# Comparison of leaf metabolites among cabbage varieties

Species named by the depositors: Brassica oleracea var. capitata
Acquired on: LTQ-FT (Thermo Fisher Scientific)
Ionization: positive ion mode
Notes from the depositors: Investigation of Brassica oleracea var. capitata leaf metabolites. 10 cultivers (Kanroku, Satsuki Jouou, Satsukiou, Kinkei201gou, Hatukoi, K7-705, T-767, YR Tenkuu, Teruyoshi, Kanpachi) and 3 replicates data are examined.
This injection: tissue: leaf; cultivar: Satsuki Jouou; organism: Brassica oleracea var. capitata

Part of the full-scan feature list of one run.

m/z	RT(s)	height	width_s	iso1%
612.289	1485	9.2e3	70	-
224.181	1485	5.3e3	17	-
381.027	1487	5.7e3	62	-
812.420	1489	1.0e4	13	-
540.928	1489	9.6e3	13	-
469.348	1491	1.1e4	36	-
294.263	1491	8.4e3	25	-
608.136	1496	1.0e4	9	-
382.024	1496	7.9e3	33	-
818.395	1496	6.6e3	23	-
198.185	1498	1.2e4	35	-
143.118	1498	8.8e3	22	-
1132.737	1501	1.2e4	38	-
834.408	1501	9.7e3	27	-
381.035	1505	3.1e4	44	-
224.185	1505	2.0e4	9	-
308.000	1505	1.5e4	38	-
540.621	1505	6.4e3	15	-
541.281	1507	2.4e4	69	-
198.185	1507	1.5e4	20	-
1118.763	1507	8.3e3	24	-
818.372	1507	6.1e3	17	-
382.029	1510	2.4e4	42	-
249.206	1510	2.0e4	29	-
266.233	1512	5.1e4	15	-
978.353	1512	2.0e4	9	-
223.589	1512	8.9e3	57	-
978.263	1514	3.8e4	8	50
224.185	1514	1.8e4	28	-
528.624	1514	1.6e4	8	-
309.997	1514	1.3e4	43	-
324.207	1514	1.2e4	62	-
142.097	1514	1.0e4	29	-
540.927	1514	5.3e3	15	-
610.296	1518	1.7e4	13	-
834.909	1520	7.1e3	15	-
1101.737	1523	9.1e3	31	-
1119.767	1523	7.8e3	13	-
239.212	1525	1.0e4	46	-
223.590	1525	9.9e3	46	-
540.593	1529	8.9e3	73	-
469.339	1529	6.8e3	77	-
810.899	1531	4.6e4	133	-
249.206	1531	2.3e4	18	-
948.257	1533	1.9e4	9	-
235.173	1533	8.8e3	208	-
810.848	1533	6.0e3	22	-
381.035	1536	3.0e4	18	-
199.029	1536	1.0e4	29	-
811.439	1536	5.9e3	29	-
224.185	1538	2.2e4	35	-
610.211	1538	1.7e4	42	-
737.194	1538	1.2e4	13	-
309.997	1540	1.0e4	24	-
810.955	1540	8.6e3	96	-
378.017	1540	6.5e3	23	-
376.021	1540	5.6e3	27	-
382.029	1547	2.0e4	47	-
811.902	1550	1.3e4	80	-
249.206	1554	1.9e4	8	-
1147.757	1554	1.2e4	51	-
707.217	1556	3.5e4	13	-
198.185	1556	1.2e4	44	-
533.065	1560	4.5e4	7	-
381.035	1560	3.0e4	20	-
1133.745	1560	7.3e3	15	-
377.046	1560	6.5e3	49	-
223.592	1563	9.8e3	16	-
834.406	1565	8.6e3	13	-
812.419	1567	9.5e3	18	-
833.518	1569	8.9e3	44	-
540.928	1569	5.4e3	42	-
378.039	1571	4.6e4	47	-
541.280	1571	2.2e4	9	-
551.853	1571	1.5e4	42	-
1104.704	1571	8.5e3	29	-
811.457	1573	7.8e3	21	-
382.029	1576	2.2e4	17	-
640.285	1576	1.0e4	17	-
249.206	1580	2.3e4	34	-
241.074	1580	6.1e3	22	-
236.177	1582	6.8e3	40	-
382.029	1584	2.1e4	9	-
540.604	1584	9.9e3	22	-
294.264	1584	7.0e3	15	-
224.185	1586	2.7e4	33	-
308.000	1586	1.7e4	108	-
1118.763	1592	8.8e3	26	-
609.234	1592	7.8e3	119	-
1118.794	1592	6.0e3	33	-
224.185	1594	5.0e4	13	-
1495.711	1594	1.6e4	33	-
267.236	1594	8.5e3	20	-
198.185	1596	1.3e4	30	-
810.874	1600	4.3e4	1078	-
381.035	1600	4.0e4	50	-
382.029	1600	2.1e4	13	-
377.032	1600	1.7e4	55	-
199.029	1600	1.6e4	57	-
142.097	1600	1.2e4	9	-
611.276	1600	6.9e3	13	-
249.206	1603	1.8e4	22	-
978.322	1605	2.7e4	11	-
239.212	1605	8.0e3	46	-
380.038	1607	1.3e4	15	-
545.943	1607	8.9e3	15	-
382.029	1609	2.1e4	11	-
142.097	1609	1.2e4	26	-
381.029	1611	6.9e3	30	-
249.206	1613	1.9e4	18	-
811.903	1616	1.4e4	21	-
1132.737	1616	1.1e4	119	-
1124.600	1616	1.0e4	72	-
294.263	1620	1.0e4	39	-
1118.645	1622	1.7e4	174	-
376.021	1622	6.2e3	53	-
1141.658	1622	6.1e3	17	-
309.997	1624	1.2e4	28	-
469.347	1624	1.1e4	58	-
811.440	1624	9.4e3	43	-
843.452	1624	6.7e3	28	-
382.029	1626	2.4e4	17	-
540.604	1626	1.2e4	30	83
610.305	1626	1.1e4	68	-
195.087	1626	8.1e3	22	-
541.281	1629	2.7e4	42	-
811.878	1631	6.3e3	33	-
198.185	1633	1.4e4	68	-
1126.688	1633	1.1e4	39	-
540.928	1633	8.6e3	17	-
818.898	1633	8.0e3	11	-
1102.763	1633	6.7e3	15	-
810.346	1633	6.0e3	15	-
381.035	1635	2.7e4	10	-
1101.736	1635	9.6e3	26	-
379.045	1635	8.8e3	17	-
470.356	1637	3.0e4	103	-
199.029	1639	1.3e4	22	-
223.595	1639	1.1e4	103	-
1102.619	1642	9.0e3	190	-
1119.770	1642	6.2e3	15	-
626.278	1642	5.9e3	13	-
380.038	1644	1.5e4	24	-
1133.742	1644	8.9e3	24	-
610.273	1646	2.1e4	44	-
377.032	1646	1.6e4	402	-
241.074	1646	1.1e4	76	-
737.229	1648	4.1e4	8	-
376.021	1650	5.5e3	35	-
142.097	1652	1.1e4	34	-
540.939	1652	7.8e3	20	-
469.360	1652	5.4e3	22	-
224.185	1657	2.5e4	19	-
843.453	1657	7.4e3	13	-
811.400	1659	2.5e4	166	-
382.029	1661	2.2e4	37	-
249.206	1663	1.6e4	35	-
812.419	1663	1.4e4	85	-
833.517	1663	1.3e4	24	-
224.185	1665	1.7e4	13	-
470.357	1668	3.2e4	26	-
609.235	1668	7.0e3	79	-
495.114	1670	2.4e4	37	-
810.451	1670	1.2e4	17	-
308.000	1672	1.7e4	26	-
540.957	1672	9.0e3	28	-
236.185	1672	8.7e3	15	-
223.592	1674	9.8e3	13	-
239.212	1676	1.0e4	33	-
469.353	1678	4.6e4	9	-
308.000	1681	1.3e4	11	-
843.454	1683	9.7e3	39	-
610.260	1685	2.7e4	1193	-
142.097	1685	1.4e4	20	-
1141.658	1685	7.9e3	22	-
378.017	1685	6.0e3	28	-
381.035	1687	2.9e4	19	-
382.029	1687	2.5e4	32	-
818.396	1687	1.2e4	20	-
224.185	1691	2.0e4	22	-
810.954	1691	9.2e3	149	-
376.020	1691	6.5e3	103	-
1126.688	1694	9.1e3	15	-
308.000	1696	1.9e4	35	-
1124.601	1696	6.5e3	20	-
380.022	1698	2.2e4	383	-
657.265	1698	1.1e4	13	-
199.029	1698	9.7e3	56	-
223.598	1702	8.7e3	43	-
540.928	1702	8.0e3	35	-
493.117	1704	1.5e4	120	-
1104.703	1704	1.4e4	39	-
1123.719	1704	8.5e3	57	-
559.340	1704	7.0e3	16	-
382.029	1707	2.3e4	9	-
224.185	1707	2.0e4	30	-
811.900	1707	1.3e4	30	-
612.289	1707	1.2e4	85	-
207.159	1707	8.4e3	22	-
378.049	1707	6.1e3	22	-
610.274	1711	1.9e4	19	-
142.097	1711	1.0e4	34	-
541.615	1713	1.3e4	15	-
239.212	1713	1.0e4	50	-
382.029	1715	2.4e4	11	-
810.436	1715	1.8e4	325	57
198.185	1715	1.4e4	22	-
811.456	1715	7.2e3	15	-
613.211	1718	8.3e3	22	-
378.039	1723	5.0e4	146	-
381.035	1723	3.4e4	35	-
249.206	1723	1.9e4	55	-
1101.736	1723	1.0e4	24	-
1124.600	1725	8.3e3	20	-
378.017	1725	6.7e3	15	-
811.376	1727	2.1e4	800	-
1133.740	1727	9.4e3	47	-
541.281	1729	3.0e4	61	-
142.097	1729	1.1e4	9	-
726.345	1729	7.5e3	32	-
540.956	1731	7.8e3	28	-
811.877	1731	6.7e3	35	-
693.449	1734	8.1e3	28	-
241.074	1736	1.2e4	26	-
833.517	1738	6.4e3	13	-
382.029	1740	2.2e4	24	-
540.603	1742	9.2e3	26	-
551.331	1742	7.3e3	15	-
224.185	1744	1.4e4	22	-
241.074	1744	1.3e4	24	-
381.026	1744	6.5e3	24	-
324.207	1749	1.1e4	89	-
1123.719	1749	9.1e3	26	-
377.047	1749	7.9e3	17	-
378.016	1749	7.8e3	32	-
249.206	1751	2.2e4	28	-
223.600	1751	1.0e4	57	-
1120.652	1751	9.3e3	21	-
1101.773	1753	9.6e3	13	-
1119.767	1753	9.3e3	36	-
379.043	1755	1.0e4	32	-
382.029	1757	2.1e4	21	-
1126.685	1757	7.3e3	11	-
540.927	1757	6.0e3	39	-
540.622	1760	1.0e4	22	-
810.954	1760	8.2e3	35	-
235.185	1760	6.1e3	30	-
360.150	1762	9.3e3	11	-
249.206	1764	2.3e4	17	-
142.098	1764	7.7e3	47	-
812.418	1766	1.2e4	43	-
834.908	1766	1.2e4	37	-
381.035	1768	3.0e4	17	-
309.997	1768	1.3e4	20	-
224.185	1770	1.9e4	21	-
308.000	1770	1.7e4	38	-
241.074	1773	1.5e4	38	-
559.341	1773	6.6e3	22	-
1118.764	1775	1.1e4	88	-
611.263	1775	6.1e3	19	-
249.206	1777	2.1e4	23	-
610.295	1777	1.3e4	23	-
818.397	1777	1.0e4	13	-
223.596	1777	8.2e3	18	-
579.269	1777	7.5e3	15	-
382.029	1779	2.6e4	60	-
142.097	1779	1.1e4	13	-
810.373	1781	5.0e4	1531	-
224.186	1781	1.5e4	17	-
1104.705	1781	1.5e4	44	-
726.345	1781	9.1e3	15	-
640.286	1781	8.5e3	26	-
346.258	1783	2.1e4	9	-
470.356	1786	2.8e4	124	-
610.274	1786	2.3e4	57	-
381.035	1791	3.1e4	49	-
309.997	1791	1.4e4	19	-
391.284	1791	1.2e4	67	-
541.280	1793	2.4e4	20	-
269.813	1793	1.1e4	12	-
810.836	1793	6.1e3	14	-
198.185	1795	1.5e4	30	-
810.954	1795	8.0e3	44	-
1102.739	1797	8.7e3	35	-
235.186	1797	6.3e3	25	-
551.852	1800	1.7e4	176	-
811.876	1800	9.2e3	50	-
540.928	1800	9.0e3	22	-
382.023	1800	5.4e3	36	-
224.185	1802	1.5e4	9	-
812.419	1802	1.0e4	19	-
1101.762	1802	7.1e3	21	-
726.342	1804	6.5e3	20	-
376.020	1804	5.4e3	33	-
379.044	1806	8.3e3	54	-
1118.792	1806	7.6e3	25	-
818.367	1806	5.3e3	19	-
308.000	1808	1.6e4	27	-
819.415	1808	1.3e4	42	-
241.074	1808	1.3e4	13	-
834.908	1808	8.2e3	29	-
142.097	1810	1.2e4	24	-
434.202	1815	2.5e4	8	-
198.185	1816	1.0e4	15	-
1124.602	1816	1.0e4	163	-
1101.735	1816	9.4e3	15	-
224.185	1818	1.6e4	24	-
612.289	1818	9.8e3	44	-
811.900	1818	8.8e3	29	-
241.074	1820	1.4e4	70	-
611.263	1822	7.1e3	80	-
198.185	1824	1.5e4	51	-
235.185	1824	5.7e3	11	-
470.356	1827	2.8e4	36	-
308.000	1827	1.3e4	9	-
1133.742	1827	1.2e4	29	-
611.214	1827	7.0e3	17	-
1118.763	1829	1.1e4	95	67
540.593	1829	1.1e4	117	-
551.351	1831	2.7e4	44	-
391.284	1831	1.2e4	21	-
540.604	1831	1.1e4	82	-
195.088	1831	8.6e3	13	-
540.621	1833	5.5e3	17	-
812.420	1835	1.1e4	34	-
707.464	1835	8.3e3	22	-
811.439	1835	6.1e3	19	-
382.029	1837	1.8e4	24	-
308.000	1837	1.8e4	27	-
223.603	1837	1.2e4	15	-
382.036	1837	5.6e3	23	-
378.017	1839	7.0e3	73	-
224.185	1842	1.7e4	29	-
324.207	1842	1.0e4	49	-
609.234	1842	8.9e3	88	-
143.118	1842	7.7e3	24	-
1146.752	1844	1.0e4	69	-
493.116	1846	1.6e4	24	-
309.997	1848	1.6e4	27	-
1102.621	1848	1.1e4	110	-
1123.717	1848	9.4e3	71	-
1495.724	1850	1.5e4	80	-
843.454	1850	1.1e4	25	-
726.345	1850	9.3e3	24	-
381.035	1854	2.8e4	35	-
267.236	1854	1.1e4	58	-
469.339	1857	9.8e3	214	-
377.046	1859	9.4e3	35	-
1126.687	1859	9.2e3	63	-
266.233	1860	4.5e4	13	-
382.029	1860	2.1e4	15	-
308.000	1860	1.9e4	13	-
315.093	1860	8.6e3	15	-
207.159	1860	7.4e3	13	-
1104.706	1862	1.6e4	33	-
810.955	1862	7.8e3	59	-
1125.598	1862	6.2e3	17	-
640.286	1864	6.1e3	17	-
249.206	1866	2.3e4	48	-
493.116	1866	1.4e4	32	-
626.278	1866	7.0e3	33	-
142.097	1871	9.8e3	55	-
143.118	1871	9.8e3	19	-
559.341	1871	7.5e3	16	-
610.274	1873	2.1e4	65	-
1102.739	1873	9.5e3	22	-
381.035	1877	3.4e4	40	-
811.901	1879	7.6e3	36	-
249.206	1881	1.7e4	10	-
223.602	1881	1.2e4	42	-
308.001	1881	9.9e3	20	-
382.029	1883	2.3e4	22	-
1119.646	1883	1.5e4	47	-
611.276	1883	1.2e4	29	-
818.396	1885	9.2e3	47	-
469.361	1887	6.2e3	16	-
811.919	1889	4.0e4	442	-
224.185	1891	1.9e4	54	-
198.185	1891	1.3e4	23	-
657.264	1891	9.2e3	18	-
811.877	1891	8.5e3	79	-
540.940	1891	8.0e3	10	-
382.029	1893	2.2e4	12	-
309.997	1893	1.4e4	35	-
1141.657	1893	1.2e4	55	-
540.928	1895	1.0e4	41	-
223.605	1895	8.9e3	22	-
609.234	1895	8.5e3	23	-
249.206	1897	2.1e4	23	-
1126.686	1897	1.1e4	16	-
1101.619	1899	1.5e4	35	-
199.029	1899	1.1e4	29	-
391.284	1899	8.1e3	16	-
1118.795	1899	6.4e3	21	-
818.914	1902	2.5e4	20	-
1495.721	1902	1.3e4	12	-
469.348	1902	1.2e4	57	-
811.900	1906	1.7e4	8	-
612.288	1906	1.5e4	39	-
724.490	1906	1.0e4	20	-
